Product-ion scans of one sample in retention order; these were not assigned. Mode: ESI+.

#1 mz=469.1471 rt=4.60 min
idx peak_mz I
1 101.063 0.167
2 123.075 0.152
3 123.117 0.219
4 132.062 0.143
5 181.083 0.152
6 202.107 0.186
7 203.136 0.167
8 216.119 0.176
9 230.125 0.167
10 241.144 0.162
11 316.152 0.148
12 435.229 0.143
13 436.277 0.143
14 449.803 0.143
15 454.334 0.143
16 466.248 0.162
17 467.258 0.195
18 469.146 1.000

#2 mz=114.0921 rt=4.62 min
idx peak_mz I
1 96.077 0.102
2 114.091 1.000

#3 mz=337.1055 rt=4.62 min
idx peak_mz I
1 111.077 0.203
2 113.093 0.170
3 127.116 0.177
4 207.095 0.137
5 209.083 0.242
6 219.091 0.170
7 222.076 0.235
8 237.190 0.170
9 239.181 0.144
10 285.187 0.183
11 298.316 0.150
12 301.188 0.163
13 318.223 0.150
14 319.147 0.144
15 319.188 0.190
16 321.157 0.177
17 335.132 0.196
18 337.104 1.000

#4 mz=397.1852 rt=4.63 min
idx peak_mz I
1 123.082 0.195
2 125.094 0.113
3 143.107 0.110
4 153.100 0.135
5 181.129 0.099
6 186.151 0.096
7 219.162 0.103
8 226.097 0.096
9 252.093 0.131
10 272.147 0.106
11 279.159 0.110
12 285.130 0.099
13 293.043 0.103
14 361.237 0.106
15 369.198 0.110
16 387.201 0.121
17 395.272 0.113
18 397.182 1.000

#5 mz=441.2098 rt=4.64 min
idx peak_mz I
1 93.067 0.151
2 159.104 0.117
3 165.092 0.147
4 167.107 0.117
5 171.097 0.106
6 175.111 0.128
7 181.102 0.109
8 216.133 0.117
9 229.084 0.109
10 235.118 0.125
11 239.178 0.121
12 267.147 0.147
13 323.152 0.140
14 323.188 0.109
15 383.686 0.158
16 439.174 0.132
17 439.228 0.528
18 441.209 1.000

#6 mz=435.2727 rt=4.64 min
idx peak_mz I
1 113.059 0.369
2 121.097 0.112
3 131.071 0.125
4 159.114 0.122
5 163.082 0.122
6 195.083 0.105
7 201.157 0.119
8 219.083 0.122
9 233.078 0.112
10 237.147 0.105
11 245.137 0.105
12 248.178 0.119
13 249.139 0.105
14 266.184 0.132
15 283.177 0.119
16 287.209 0.105
17 433.239 0.237
18 435.271 1.000

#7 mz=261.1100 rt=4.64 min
idx peak_mz I
1 111.073 0.161
2 131.116 0.214
3 165.123 0.241
4 178.999 0.259
5 207.135 0.241
6 216.124 0.420
7 221.118 0.295
8 228.099 0.295
9 242.138 0.420
10 245.069 0.188
11 245.138 0.259
12 245.188 0.170
13 246.171 0.223
14 251.161 0.393
15 261.111 1.000

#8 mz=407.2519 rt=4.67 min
idx peak_mz I
1 83.091 0.255
2 124.090 0.291
3 125.070 0.354
4 139.051 0.527
5 162.074 0.255
6 188.123 0.364
7 207.136 0.345
8 220.101 0.327
9 223.095 0.282
10 240.131 0.300
11 249.133 0.255
12 251.082 0.300
13 265.198 0.309
14 293.177 0.373
15 295.236 0.273
16 405.027 0.264
17 405.236 0.273
18 407.252 1.000

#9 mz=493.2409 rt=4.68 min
idx peak_mz I
1 125.094 0.132
2 162.064 0.158
3 189.108 0.150
4 211.121 0.137
5 217.083 0.162
6 223.134 0.145
7 238.170 0.150
8 245.149 0.137
9 249.111 0.218
10 249.177 0.128
11 277.094 0.141
12 305.132 0.158
13 307.149 0.141
14 322.140 0.282
15 324.242 0.150
16 369.198 0.171
17 439.299 0.137
18 493.239 1.000

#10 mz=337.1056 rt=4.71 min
idx peak_mz I
1 99.087 0.104
2 107.082 0.113
3 183.104 0.099
4 196.064 0.167
5 204.100 0.104
6 204.137 0.122
7 209.087 0.099
8 222.079 0.113
9 224.128 0.230
10 225.140 0.176
11 253.170 0.126
12 285.188 0.158
13 292.158 0.140
14 295.144 0.122
15 328.697 0.189
16 335.181 0.216
17 335.219 0.140
18 337.106 1.000

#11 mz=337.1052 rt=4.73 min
idx peak_mz I
1 151.114 0.129
2 155.105 0.166
3 168.064 0.120
4 173.102 0.106
5 191.124 0.129
6 224.102 0.111
7 224.128 0.106
8 227.061 0.101
9 236.119 0.175
10 246.162 0.111
11 247.085 0.111
12 258.108 0.111
13 281.237 0.111
14 293.174 0.138
15 319.210 0.147
16 329.673 0.134
17 335.218 0.235
18 337.106 1.000

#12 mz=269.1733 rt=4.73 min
idx peak_mz I
1 100.071 0.211
2 117.073 0.263
3 127.092 0.219
4 159.021 0.237
5 161.112 0.263
6 165.134 0.333
7 167.069 0.237
8 174.010 0.290
9 174.133 0.228
10 181.046 0.237
11 183.113 0.272
12 211.160 0.281
13 215.084 0.211
14 224.131 0.211
15 227.169 0.298
16 253.179 0.263
17 267.158 0.254
18 269.171 1.000

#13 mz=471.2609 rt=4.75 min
idx peak_mz I
1 137.134 0.370
2 144.109 0.205
3 163.117 0.397
4 167.154 0.240
5 189.114 0.219
6 209.118 0.438
7 213.115 0.219
8 227.131 1.000
9 227.171 0.212
10 228.134 0.226
11 245.135 0.521
12 280.123 0.247
13 437.336 0.219
14 453.255 0.822
15 454.258 0.322
16 457.482 0.205
17 461.225 0.226
18 469.185 0.692

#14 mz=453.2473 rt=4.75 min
idx peak_mz I
1 107.084 0.214
2 123.111 0.214
3 209.121 0.206
4 227.165 0.222
5 232.130 0.254
6 263.036 0.230
7 284.187 0.230
8 307.251 0.238
9 328.690 0.206
10 351.213 0.214
11 359.110 0.230
12 391.250 0.238
13 415.290 0.206
14 423.303 0.278
15 436.212 0.206
16 450.295 0.206
17 451.265 0.817
18 453.250 1.000

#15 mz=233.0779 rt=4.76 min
idx peak_mz I
1 90.949 0.099
2 116.013 0.205
3 123.118 0.172
4 149.098 0.166
5 155.071 0.179
6 158.086 0.212
7 161.057 0.258
8 164.035 0.185
9 169.028 0.113
10 217.104 0.159
11 233.081 1.000

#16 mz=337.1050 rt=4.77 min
idx peak_mz I
1 124.110 0.139
2 179.119 0.158
3 190.120 0.139
4 203.026 0.158
5 205.137 0.203
6 218.132 0.190
7 221.113 0.196
8 223.087 0.190
9 224.141 0.209
10 247.207 0.165
11 263.056 0.165
12 265.153 0.222
13 317.060 0.209
14 320.238 0.171
15 335.184 0.158
16 335.216 0.171
17 335.290 0.171
18 337.107 1.000

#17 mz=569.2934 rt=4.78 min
idx peak_mz I
1 127.110 0.150
2 176.115 0.167
3 182.125 0.154
4 227.127 0.251
5 241.133 0.145
6 254.142 0.234
7 261.124 0.145
8 267.153 0.203
9 381.187 0.273
10 382.190 0.141
11 383.220 0.154
12 404.168 0.159
13 409.225 0.211
14 414.174 0.150
15 549.291 0.163
16 567.323 0.194
17 567.373 0.176
18 569.293 1.000

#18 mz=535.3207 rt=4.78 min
idx peak_mz I
1 85.062 0.199
2 104.107 0.205
3 165.128 0.186
4 176.104 0.244
5 184.076 0.519
6 221.152 0.199
7 245.195 0.250
8 249.146 0.192
9 253.157 0.218
10 279.204 0.192
11 307.150 0.224
12 353.220 0.199
13 440.808 0.224
14 501.274 0.199
15 518.329 0.269
16 533.303 0.718
17 533.345 0.269
18 535.320 1.000

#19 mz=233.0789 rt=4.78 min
idx peak_mz I
1 83.073 0.204
2 125.041 0.296
3 134.070 0.278
4 151.023 0.269
5 163.103 0.296
6 165.049 0.296
7 169.155 0.231
8 173.076 0.167
9 213.917 0.361
10 215.128 0.296
11 233.076 1.000

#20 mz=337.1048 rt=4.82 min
idx peak_mz I
1 105.070 0.183
2 150.096 0.292
3 169.139 0.242
4 174.159 0.158
5 193.133 0.158
6 194.078 0.192
7 194.192 0.233
8 214.077 0.175
9 218.129 0.167
10 227.141 0.192
11 247.131 0.167
12 263.058 0.242
13 275.155 0.208
14 299.274 0.192
15 335.147 0.192
16 335.174 0.167
17 335.216 0.333
18 337.103 1.000

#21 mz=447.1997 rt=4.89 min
idx peak_mz I
1 83.046 0.204
2 91.050 0.224
3 123.067 0.265
4 124.083 0.190
5 133.064 1.000
6 175.125 0.204
7 177.102 0.252
8 189.116 0.218
9 227.127 0.190
10 297.136 0.599
11 305.162 0.224
12 364.274 0.190
13 375.855 0.190
14 381.272 0.197
15 390.209 0.245
16 429.204 0.326
17 445.220 0.238
18 445.261 0.190

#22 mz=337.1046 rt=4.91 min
idx peak_mz I
1 95.086 0.197
2 107.084 0.197
3 112.079 0.342
4 151.040 0.214
5 151.096 0.214
6 179.103 0.256
7 181.118 0.214
8 207.101 0.205
9 207.135 0.248
10 211.133 0.248
11 234.142 0.222
12 237.147 0.231
13 255.128 0.282
14 259.180 0.308
15 296.151 0.231
16 321.243 0.308
17 335.213 0.282
18 337.105 1.000

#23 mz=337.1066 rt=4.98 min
idx peak_mz I
1 95.088 0.157
2 109.068 0.178
3 117.088 0.184
4 125.128 0.130
5 155.100 0.141
6 175.025 0.119
7 201.039 0.151
8 205.103 0.195
9 211.093 0.195
10 218.123 0.173
11 222.073 0.146
12 227.162 0.162
13 236.036 0.146
14 297.053 0.146
15 301.096 0.119
16 329.126 0.146
17 335.246 0.141
18 337.106 1.000

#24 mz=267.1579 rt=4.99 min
idx peak_mz I
1 81.026 0.707
2 149.096 1.000
3 151.113 0.683
4 153.100 0.610
5 155.070 0.561
6 163.115 0.683
7 169.121 0.488
8 225.117 0.634
9 249.147 0.634
10 249.186 0.537
11 251.202 0.537

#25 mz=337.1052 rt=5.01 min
idx peak_mz I
1 81.072 0.189
2 95.092 0.159
3 123.105 0.219
4 124.111 0.305
5 136.052 0.293
6 138.054 0.159
7 175.112 0.140
8 199.068 0.146
9 223.137 0.159
10 228.127 0.140
11 285.148 0.146
12 291.121 0.146
13 305.129 0.165
14 318.207 0.134
15 320.221 0.232
16 335.182 0.189
17 335.334 0.165
18 337.104 1.000

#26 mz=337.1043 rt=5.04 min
idx peak_mz I
1 133.072 0.133
2 136.082 0.133
3 163.118 0.149
4 167.079 0.204
5 173.118 0.182
6 193.123 0.138
7 211.047 0.155
8 220.143 0.133
9 221.096 0.138
10 229.112 0.177
11 239.093 0.177
12 241.124 0.149
13 246.097 0.238
14 265.176 0.144
15 295.152 0.166
16 309.136 0.182
17 335.213 0.414
18 337.104 1.000

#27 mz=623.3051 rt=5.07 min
idx peak_mz I
1 99.047 0.095
2 167.069 0.095
3 193.086 0.098
4 209.080 0.229
5 227.122 0.098
6 249.177 0.116
7 361.199 0.098
8 383.189 0.160
9 391.273 0.098
10 405.222 0.104
11 409.176 0.095
12 434.205 0.098
13 585.342 0.104
14 620.391 0.110
15 621.353 0.119
16 621.375 0.187
17 621.409 0.136
18 623.306 1.000

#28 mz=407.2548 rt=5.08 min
idx peak_mz I
1 121.037 0.750
2 139.081 0.523
3 172.115 0.704
4 191.099 0.796
5 191.118 0.614
6 191.149 0.659
7 234.182 0.636
8 249.143 0.545
9 266.246 0.636
10 279.067 0.568
11 288.173 0.545
12 292.237 0.614
13 363.197 0.614
14 377.186 0.591
15 389.246 0.796
16 390.246 0.864
17 405.225 1.000
18 405.252 0.886

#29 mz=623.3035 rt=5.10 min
idx peak_mz I
1 111.082 0.061
2 132.063 0.058
3 208.100 0.056
4 209.078 0.099
5 210.084 0.054
6 231.102 0.063
7 311.145 0.054
8 350.213 0.058
9 371.302 0.060
10 383.734 0.071
11 403.728 0.054
12 435.202 0.155
13 479.284 0.056
14 543.365 0.058
15 602.183 0.060
16 613.687 0.054
17 621.291 0.054
18 623.307 1.000

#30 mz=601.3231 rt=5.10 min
idx peak_mz I
1 123.081 0.367
2 125.097 0.299
3 171.100 0.308
4 227.127 0.624
5 255.106 0.359
6 267.053 0.299
7 289.235 0.291
8 366.212 0.316
9 387.077 0.325
10 397.219 0.504
11 413.221 0.607
12 414.225 0.342
13 415.225 0.342
14 569.332 0.325
15 583.310 1.000
16 598.334 0.410
17 599.308 0.316
18 599.352 0.615

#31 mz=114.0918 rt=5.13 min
idx peak_mz I
1 77.006 0.031
2 96.079 0.056
3 114.091 1.000

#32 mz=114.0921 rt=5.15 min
idx peak_mz I
1 96.079 0.172
2 114.093 1.000

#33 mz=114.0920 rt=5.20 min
idx peak_mz I
1 113.093 0.149
2 114.091 1.000

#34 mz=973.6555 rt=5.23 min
idx peak_mz I
1 157.123 0.026
2 204.786 0.021
3 211.196 0.022
4 268.263 1.000
5 268.333 0.043
6 269.263 0.215
7 284.123 0.024
8 350.287 0.023
9 371.326 0.619
10 371.432 0.026
11 372.329 0.165
12 374.216 0.026
13 453.295 0.025
14 468.157 0.029
15 469.211 0.024
16 541.309 0.029
17 559.365 0.022
18 654.781 0.022

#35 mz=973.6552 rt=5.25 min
idx peak_mz I
1 126.056 0.152
2 127.069 0.117
3 250.074 0.139
4 263.075 0.161
5 268.262 1.000
6 269.264 0.350
7 314.049 0.121
8 371.325 0.834
9 372.333 0.170
10 399.242 0.130
11 425.961 0.148
12 491.278 0.130
13 565.397 0.126
14 577.393 0.121
15 630.405 0.135
16 757.358 0.126
17 909.422 0.184
18 971.492 0.126

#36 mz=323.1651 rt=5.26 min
idx peak_mz I
1 107.052 0.120
2 133.067 0.153
3 135.129 0.116
4 147.083 0.116
5 166.062 0.153
6 176.087 0.277
7 177.092 0.112
8 185.097 0.136
9 195.079 0.116
10 205.124 0.132
11 215.085 0.116
12 227.100 0.141
13 245.073 0.116
14 254.131 0.107
15 267.138 0.107
16 281.117 0.264
17 305.157 0.107
18 323.164 1.000

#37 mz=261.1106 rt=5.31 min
idx peak_mz I
1 95.086 0.167
2 111.118 0.138
3 190.978 0.094
4 192.144 0.203
5 207.171 0.188
6 243.228 0.145
7 245.154 0.152
8 257.044 0.145
9 261.107 1.000

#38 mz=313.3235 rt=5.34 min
idx peak_mz I
1 104.962 0.182
2 105.070 0.205
3 111.122 0.167
4 149.060 0.568
5 149.088 0.364
6 195.138 0.167
7 197.131 0.242
8 205.197 0.174
9 241.145 0.227
10 259.078 0.265
11 267.239 0.189
12 268.266 1.000
13 269.269 0.561
14 270.177 0.197
15 275.192 0.189
16 280.199 0.212
17 285.064 0.189
18 313.327 0.758

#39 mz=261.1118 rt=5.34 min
idx peak_mz I
1 105.033 0.161
2 132.028 0.153
3 167.110 0.203
4 170.161 0.381
5 219.128 0.136
6 233.238 0.144
7 261.110 1.000

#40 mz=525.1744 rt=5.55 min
idx peak_mz I
1 95.047 0.022
2 125.094 0.024
3 149.063 0.046
4 151.121 0.023
5 165.131 0.023
6 189.089 0.024
7 193.089 0.026
8 211.029 0.022
9 237.062 0.025
10 261.179 0.022
11 323.178 0.025
12 360.267 0.048
13 367.246 0.027
14 383.211 0.025
15 515.235 0.022
16 522.334 0.022
17 523.311 0.055
18 525.175 1.000

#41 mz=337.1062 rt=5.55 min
idx peak_mz I
1 95.082 0.193
2 101.061 0.149
3 119.096 0.193
4 167.066 0.171
5 183.131 0.094
6 213.129 0.149
7 228.118 0.066
8 262.187 0.188
9 268.121 0.127
10 270.111 0.061
11 278.050 0.138
12 301.179 0.077
13 301.216 0.166
14 320.220 0.088
15 321.244 0.116
16 333.945 0.122
17 335.216 0.282
18 337.103 1.000

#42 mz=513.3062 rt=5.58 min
idx peak_mz I
1 107.084 0.175
2 145.103 0.169
3 151.111 0.233
4 183.132 0.169
5 193.125 0.164
6 209.156 0.206
7 229.184 0.180
8 245.116 0.159
9 258.282 0.270
10 263.240 0.153
11 277.214 0.153
12 288.172 0.185
13 337.236 0.180
14 467.257 1.000
15 468.261 0.233
16 511.287 0.180
17 511.342 0.217
18 513.304 0.386

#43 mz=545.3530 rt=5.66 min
idx peak_mz I
1 97.067 0.978
2 143.109 0.755
3 163.115 0.711
4 217.151 0.845
5 259.168 0.755
6 275.106 0.711
7 312.154 0.733
8 315.233 0.733
9 319.186 0.956
10 343.160 0.823
11 353.188 0.733
12 402.221 0.823
13 429.260 1.000
14 472.265 0.823
15 512.338 0.755
16 525.384 0.978
17 529.366 0.711
18 543.324 0.845

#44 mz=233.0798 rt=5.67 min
idx peak_mz I
1 149.130 1.000
2 206.057 0.821

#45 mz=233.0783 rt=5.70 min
idx peak_mz I
1 189.127 0.134
2 202.125 0.195
3 215.067 0.122
4 215.178 0.165
5 217.110 0.085
6 233.078 1.000

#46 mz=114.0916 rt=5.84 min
idx peak_mz I
1 99.528 0.223
2 114.091 1.000

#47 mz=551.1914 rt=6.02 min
idx peak_mz I
1 105.046 0.277
2 139.114 0.259
3 149.058 0.902
4 150.073 0.268
5 163.076 0.295
6 164.084 0.303
7 193.087 1.000
8 194.084 0.277
9 195.090 0.286
10 203.143 0.322
11 341.102 0.295
12 343.280 0.303
13 351.139 0.286
14 355.281 0.366
15 452.208 0.312
16 535.102 0.303
17 548.362 0.509
18 549.340 0.518

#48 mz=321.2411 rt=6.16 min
idx peak_mz I
1 115.039 0.125
2 117.008 0.125
3 125.096 0.111
4 151.100 0.250
5 165.141 0.299
6 218.158 0.188
7 239.040 0.222
8 248.881 0.090
9 303.224 0.125
10 303.318 0.042
11 319.225 0.375
12 321.240 1.000

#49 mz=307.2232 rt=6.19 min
idx peak_mz I
1 93.071 0.248
2 119.085 0.212
3 133.066 0.212
4 135.110 0.283
5 138.129 0.319
6 157.103 0.230
7 163.110 0.274
8 171.147 0.159
9 173.190 0.301
10 177.104 0.248
11 177.125 0.177
12 183.131 0.203
13 205.211 0.221
14 214.109 0.283
15 289.241 0.283
16 291.195 0.195
17 291.246 0.248
18 307.226 1.000

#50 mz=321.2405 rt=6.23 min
idx peak_mz I
1 119.073 0.154
2 147.953 0.028
3 175.144 0.112
4 204.132 0.093
5 277.218 0.112
6 281.251 0.122
7 285.027 0.084
8 303.184 0.173
9 303.229 0.098
10 303.292 0.135
11 305.241 0.131
12 319.206 0.093
13 319.299 0.126
14 321.239 1.000

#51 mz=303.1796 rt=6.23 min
idx peak_mz I
1 121.015 0.191
2 124.123 0.148
3 155.026 0.174
4 155.106 0.244
5 171.010 0.226
6 221.093 0.261
7 237.081 0.217
8 238.097 0.191
9 248.242 0.200
10 251.209 0.330
11 252.243 0.148
12 261.183 0.148
13 266.244 0.356
14 284.261 0.217
15 285.246 0.183
16 301.138 0.165
17 301.297 0.156
18 303.182 1.000

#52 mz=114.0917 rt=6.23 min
idx peak_mz I
1 114.091 1.000

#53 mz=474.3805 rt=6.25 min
idx peak_mz I
1 121.065 0.158
2 125.095 0.153
3 133.085 0.168
4 167.102 0.174
5 179.053 0.163
6 185.047 0.189
7 215.178 0.147
8 222.136 0.147
9 233.153 0.147
10 236.147 0.316
11 237.150 0.200
12 254.140 0.179
13 282.227 0.158
14 307.243 0.163
15 315.191 0.221
16 437.323 0.200
17 470.946 0.158
18 474.376 1.000

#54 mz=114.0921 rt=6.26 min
idx peak_mz I
1 96.083 0.127
2 114.091 1.000

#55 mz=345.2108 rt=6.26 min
idx peak_mz I
1 83.049 0.255
2 91.054 0.227
3 151.143 0.182
4 163.073 0.209
5 171.009 0.236
6 200.030 0.264
7 214.168 0.309
8 257.236 0.200
9 267.229 0.273
10 279.224 0.236
11 293.767 0.200
12 307.265 0.191
13 309.170 0.182
14 311.208 0.182
15 327.199 0.245
16 343.183 0.345
17 343.233 0.273
18 345.209 1.000

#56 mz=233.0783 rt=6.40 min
idx peak_mz I
1 96.926 0.105
2 197.122 0.203
3 217.103 0.256
4 233.079 1.000

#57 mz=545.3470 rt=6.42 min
idx peak_mz I
1 96.058 0.360
2 109.101 0.296
3 125.092 0.264
4 173.152 0.288
5 209.121 0.288
6 227.128 0.352
7 262.113 0.304
8 338.100 0.280
9 388.309 0.384
10 403.260 0.272
11 461.300 0.272
12 467.719 0.336
13 487.296 0.296
14 487.362 0.336
15 491.521 0.280
16 525.320 0.416
17 543.325 0.560
18 545.345 1.000

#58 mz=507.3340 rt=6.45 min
idx peak_mz I
1 109.072 0.135
2 143.105 0.102
3 157.088 0.099
4 173.131 0.102
5 175.154 0.109
6 177.126 0.128
7 191.110 0.112
8 193.166 0.102
9 199.132 0.099
10 257.069 0.151
11 297.242 0.112
12 388.261 0.112
13 421.214 0.141
14 453.355 0.102
15 473.360 0.102
16 505.299 0.109
17 505.344 0.122
18 507.327 1.000

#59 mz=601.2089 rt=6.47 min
idx peak_mz I
1 227.180 0.063
2 228.159 0.065
3 233.078 0.082
4 233.140 0.063
5 234.093 0.063
6 274.191 0.089
7 277.151 0.112
8 281.146 0.068
9 283.271 0.091
10 285.127 0.070
11 297.239 0.065
12 381.096 0.120
13 382.094 0.162
14 428.274 0.061
15 479.154 0.076
16 479.205 0.087
17 564.388 0.097
18 601.203 1.000

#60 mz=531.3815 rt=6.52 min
idx peak_mz I
1 170.115 0.100
2 177.094 0.127
3 183.105 0.097
4 199.015 0.110
5 211.087 0.107
6 217.142 0.100
7 289.161 0.093
8 291.152 0.103
9 320.186 0.110
10 329.145 0.093
11 387.258 0.090
12 402.242 0.097
13 411.375 0.120
14 413.268 0.167
15 447.309 0.090
16 528.331 0.137
17 529.356 0.353
18 531.385 1.000

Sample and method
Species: Homo sapiens
Acquired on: maXis
This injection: method: reverse phase C18, positive ESI, Maxis Impact II; time: Week 11; material: skin swab, upper back; clinical group: healthy
Project: Lululemon clothes study
Keywords: clothes, beauty
